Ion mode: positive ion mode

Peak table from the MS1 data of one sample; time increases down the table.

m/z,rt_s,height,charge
184.997,481,9.1e0,-
111.988,481,2.6e1,-
156.969,481,1.7e1,-
154.991,482,1.9e1,-
130.010,482,1.8e1,-
126.962,483,9.8e0,-
549.313,483,1.5e1,-
145.933,485,1.7e1,-
557.179,485,2.1e1,-
181.126,486,2.3e1,-
114.973,486,1.5e1,-
143.965,486,1.4e1,-
159.969,486,1.5e1,-
241.888,487,1.6e1,-
130.009,488,1.4e1,-
154.995,488,1.5e1,-
149.030,489,9.1e0,-
111.522,490,1.2e1,-
112.517,490,1.1e1,-
171.998,491,2.2e1,-
115.970,492,2.0e1,-
186.965,492,4.8e1,-
110.020,492,3.1e1,-
139.992,493,2.2e1,-
158.005,494,2.8e1,-
241.896,494,1.2e1,-
126.962,494,1.2e1,-
102.016,494,1.1e1,-
112.957,495,1.3e1,-
169.978,498,1.4e1,-
228.199,500,4.6e1,-
139.988,501,1.8e1,-
169.983,502,2.3e1,-
115.965,502,1.6e1,-
181.128,503,2.3e1,-
115.969,503,2.2e1,-
130.012,504,1.7e1,-
258.895,504,1.4e1,-
112.964,505,1.6e1,-
114.972,507,1.2e1,-
171.996,508,1.6e1,-
111.522,508,1.2e1,-
139.993,508,2.6e1,-
158.008,508,2.4e1,-
159.969,508,1.4e1,-
143.040,509,9.1e0,-
149.960,510,9.1e0,-
139.988,510,1.9e1,-
130.011,510,1.6e1,-
112.957,511,1.9e1,-
111.525,511,1.1e1,-
184.990,512,1.2e1,-
265.115,512,1.3e1,-
139.994,515,1.8e1,-
112.523,515,1.1e1,-
130.009,517,1.6e1,-
172.001,517,1.6e1,-
154.991,517,2.0e1,-
159.974,518,1.5e1,-
143.963,519,1.6e1,-
241.890,520,1.9e1,-
111.990,520,1.9e1,-
184.986,520,1.8e1,-
186.962,521,5.2e1,-
158.008,521,2.6e1,-
115.969,522,1.9e1,-
169.984,522,2.1e1,-
102.014,522,1.1e1,-
114.970,522,9.1e0,-
112.962,523,1.7e1,-
258.898,523,9.1e0,-
159.970,524,1.1e1,-
114.974,524,1.3e1,-
158.009,525,2.1e1,-
130.013,525,1.8e1,-
112.959,526,1.4e1,-
111.986,527,2.3e1,-
241.890,527,1.7e1,-
100.510,527,2.3e1,-
112.963,529,1.5e1,-
169.983,529,1.5e1,-
115.967,531,1.9e1,-
275.209,532,1.3e1,-
139.990,532,2.4e1,-
241.885,532,1.5e1,-
114.966,532,1.0e1,-
158.006,534,2.8e1,-
154.992,534,2.1e1,-
143.961,534,1.2e1,-
114.972,534,1.1e1,-
184.990,534,2.0e1,-
111.989,534,1.9e1,-
278.191,535,1.2e1,-
277.186,536,3.2e1,-
111.522,536,1.5e1,-
159.968,536,1.7e1,-
279.239,537,1.1e1,-
141.965,537,4.9e1,-
130.012,539,1.6e1,-
117.936,539,1.1e1,-
111.985,541,3.0e1,-
102.018,542,1.7e1,-
279.243,542,1.1e1,-
145.939,543,1.4e1,-
141.964,543,4.7e1,-
466.231,544,2.1e1,-
111.523,544,1.5e1,-
184.987,544,1.8e1,-
475.249,545,1.3e1,-
158.004,545,2.7e1,-
172.004,545,1.4e1,-
149.026,546,1.1e1,-
101.072,546,1.0e1,-
186.964,546,4.8e1,-
434.258,547,1.2e1,-
281.110,547,1.9e1,-
487.109,547,1.5e1,-
154.998,549,1.4e1,-
474.252,549,4.1e1,-
145.938,549,1.7e1,-
790.384,550,2.2e1,-
267.129,550,3.9e1,-
121.068,550,3.9e1,-
130.968,551,4.7e1,-
141.967,551,3.8e1,-
425.150,551,2.1e1,-
467.227,551,1.5e1,-
117.966,551,1.0e1,-
113.017,551,1.0e1,-
111.987,552,2.4e1,-
236.944,552,1.2e1,-
114.971,553,9.1e0,-
288.300,553,2.3e1,-
111.523,553,1.7e1,-
143.963,554,1.5e1,-
182.980,554,1.4e1,-
241.893,554,1.3e1,-
112.968,556,1.4e1,-
432.248,557,1.1e1,-
130.014,558,1.1e1,-
102.020,558,1.1e1,-
158.007,559,2.6e1,-
186.960,561,5.4e1,-
139.992,561,2.3e1,-
112.964,561,1.6e1,-
154.994,563,1.5e1,-
141.967,564,4.3e1,-
112.519,564,1.4e1,-
115.964,564,1.6e1,-
130.010,565,1.5e1,-
159.968,565,1.5e1,-
113.019,565,1.4e1,-
114.972,566,1.0e1,-
184.991,567,1.7e1,-
141.963,568,4.2e1,-
112.518,568,1.1e1,-
139.996,570,2.5e1,-
115.968,571,2.0e1,-
111.989,571,2.5e1,-
184.987,572,2.0e1,-
258.891,573,1.6e1,-
140.999,573,1.1e1,-
158.010,573,2.2e1,-
143.967,573,1.5e1,-
145.932,573,9.9e0,-
159.967,574,1.1e1,-
171.997,574,1.0e1,-
111.984,576,2.7e1,-
141.990,577,1.3e1,-
154.993,577,2.7e1,-
102.017,577,1.0e1,-
158.009,579,2.6e1,-
130.013,579,1.9e1,-
143.966,579,1.8e1,-
102.032,580,9.4e0,-
112.522,580,1.1e1,-
130.009,581,1.3e1,-
158.005,582,2.8e1,-
141.962,584,4.2e1,-
130.013,584,1.8e1,-
154.998,584,1.7e1,-
143.962,584,1.7e1,-
112.963,584,1.7e1,-
114.974,585,1.4e1,-
113.014,585,1.2e1,-
275.208,586,9.1e0,-
169.984,586,2.5e1,-
184.988,586,1.9e1,-
165.991,586,9.1e0,-
199.999,587,1.1e1,-
139.992,588,2.5e1,-
158.010,588,2.5e1,-
115.969,588,2.4e1,-
111.520,588,2.0e1,-
186.963,589,4.8e1,-
145.930,589,9.9e0,-
117.963,590,1.2e1,-
143.963,591,2.1e1,-
112.963,592,1.6e1,-
128.952,592,4.2e1,-
158.007,592,2.3e1,-
141.966,593,4.0e1,-
183.084,595,3.1e1,-
117.960,596,1.3e1,-
111.522,596,2.3e1,-
387.200,596,9.1e0,-
139.993,597,2.6e1,-
141.962,598,3.7e1,-
101.072,598,1.1e1,-
112.518,599,9.5e0,-
115.967,600,2.4e1,-
113.015,600,1.5e1,-
169.983,600,1.3e1,-
243.891,600,1.0e1,-
128.955,601,4.3e1,-
159.973,601,1.3e1,-
111.987,601,1.8e1,-
172.000,601,1.0e1,-
143.968,603,2.2e1,-
169.983,604,1.5e1,-
100.510,606,2.9e1,-
139.989,606,2.7e1,-
460.276,607,3.5e1,-
115.971,607,2.5e1,-
415.212,608,3.7e1,-
159.970,608,1.2e1,-
111.986,608,1.8e1,-
241.889,608,1.5e1,-
141.002,608,1.0e1,-
143.969,609,2.3e1,-
113.017,609,1.4e1,-
165.992,609,9.1e0,-
158.007,609,2.3e1,-
117.965,610,9.1e0,-
143.965,612,1.6e1,-
154.995,612,1.6e1,-
112.518,612,1.2e1,-
141.002,612,1.2e1,-
191.188,612,9.1e0,-
111.988,613,2.1e1,-
135.119,613,1.1e1,-
360.317,614,2.3e1,-
241.884,614,1.6e1,-
101.073,614,9.1e0,-
111.522,614,2.4e1,-
112.962,614,1.4e1,-
277.221,615,9.1e0,-
158.011,615,2.1e1,-
102.017,615,9.1e0,-
695.407,616,2.2e1,-
159.975,616,1.1e1,-
677.376,618,1.8e1,-
335.259,618,3.1e1,-
130.013,619,1.4e1,-
695.400,620,3.7e1,-
111.521,620,2.3e1,-
184.987,620,1.8e1,-
112.522,620,1.4e1,-
700.361,620,4.3e1,-
261.224,620,3.5e1,-
114.973,620,1.0e1,-
368.156,621,3.3e1,-
705.338,621,2.3e1,2
569.254,621,1.5e1,-
112.517,621,1.4e1,-
285.126,621,1.0e1,-
186.962,621,4.1e1,-
498.322,621,2.9e1,-
677.388,622,3.1e1,-
130.969,622,2.9e1,-
115.967,622,2.3e1,-
733.302,622,1.6e1,-
571.257,622,1.6e1,-
365.647,622,1.1e1,-
701.355,622,1.9e1,-
143.964,623,1.5e1,-
696.421,623,1.5e1,-
335.267,623,3.8e1,-
615.311,623,1.2e1,-
354.282,624,4.7e1,-
158.009,624,1.8e1,-
366.151,624,3.0e1,2
477.290,625,2.9e1,-
111.986,626,1.8e1,-
159.968,626,9.1e0,-
186.964,626,4.8e1,-
141.965,626,4.5e1,-
143.968,626,2.1e1,-
158.005,628,2.8e1,-
169.986,628,1.2e1,-
139.992,629,3.4e1,-
128.953,629,3.3e1,-
114.975,630,1.5e1,-
100.015,630,1.2e1,-
520.288,631,5.5e1,-
143.963,631,2.0e1,-
165.990,631,1.4e1,-
184.991,632,2.1e1,-
144.987,632,1.1e1,-
115.968,633,2.4e1,-
700.373,634,1.2e1,-
497.321,634,1.1e1,-
130.013,635,1.4e1,-
367.151,636,2.0e1,-
140.999,636,1.9e1,-
154.994,636,1.7e1,-
261.230,636,1.6e1,-
730.298,636,4.3e1,-
112.964,636,1.3e1,-
143.964,637,2.3e1,-
112.519,637,1.3e1,-
694.408,637,5.0e1,-
335.266,637,3.3e1,-
169.980,638,1.3e1,-
186.962,639,4.4e1,-
730.287,639,2.9e1,1
367.653,639,1.2e1,-
159.976,639,1.1e1,-
130.971,640,4.2e1,-
519.335,640,2.7e1,-
695.416,640,1.6e1,-
113.017,640,1.7e1,-
156.990,640,1.5e1,-
186.967,641,4.5e1,-
139.990,641,3.3e1,-
130.014,643,1.5e1,-
171.992,644,1.6e1,-
153.986,644,1.0e1,-
476.281,644,3.6e1,-
115.970,644,2.4e1,-
140.998,645,1.8e1,-
169.983,649,1.1e1,-
186.961,650,4.3e1,-
141.002,650,1.1e1,-
156.995,650,1.1e1,-
114.970,651,1.0e1,-
241.895,652,1.5e1,-
128.955,652,3.7e1,-
186.966,653,4.1e1,-
184.990,654,2.3e1,-
111.522,656,2.9e1,-
159.971,656,9.1e0,-
143.962,656,1.9e1,-
165.994,656,1.1e1,-
113.020,657,1.6e1,-
141.965,657,4.2e1,-
139.993,658,3.5e1,-
182.964,658,9.1e0,-
155.000,659,1.4e1,-
145.962,659,1.5e1,-
141.991,659,1.4e1,-
112.520,661,1.7e1,-
130.013,661,1.2e1,-
156.997,661,9.1e0,-
141.962,661,3.6e1,-
241.892,661,1.7e1,-
101.076,662,9.1e0,-
360.264,662,4.3e1,-
100.015,662,1.0e1,-
111.983,663,1.2e1,-
169.982,664,1.3e1,-
139.990,665,3.7e1,-
141.001,665,1.5e1,-
360.258,665,3.9e1,-
112.517,665,1.9e1,-
186.964,666,3.8e1,-
182.980,666,1.6e1,-
499.329,666,1.1e1,-
241.894,667,1.4e1,-
165.991,667,1.3e1,-
102.019,667,1.0e1,-
112.959,667,1.5e1,-
307.191,667,1.1e1,-
130.969,668,2.8e1,-
558.175,668,2.7e1,-
506.259,668,1.4e1,-
355.286,668,1.1e1,-
243.891,668,9.1e0,-
100.509,669,3.5e1,-
143.964,669,2.4e1,-
184.991,669,2.2e1,-
141.969,669,4.6e1,-
487.251,670,4.7e1,1
130.010,670,1.3e1,-
337.282,672,3.7e1,-
139.993,673,3.2e1,-
111.984,673,9.9e0,-
241.895,674,1.4e1,-
130.973,674,2.4e1,-
158.007,674,2.3e1,-
117.964,674,1.3e1,-
287.635,675,9.1e0,-
101.073,675,1.7e1,-
635.204,676,2.1e1,-
165.993,676,1.5e1,-
288.637,676,1.2e1,-
184.989,677,2.4e1,-
159.972,677,1.3e1,-
115.968,677,2.8e1,-
100.512,678,2.8e1,-
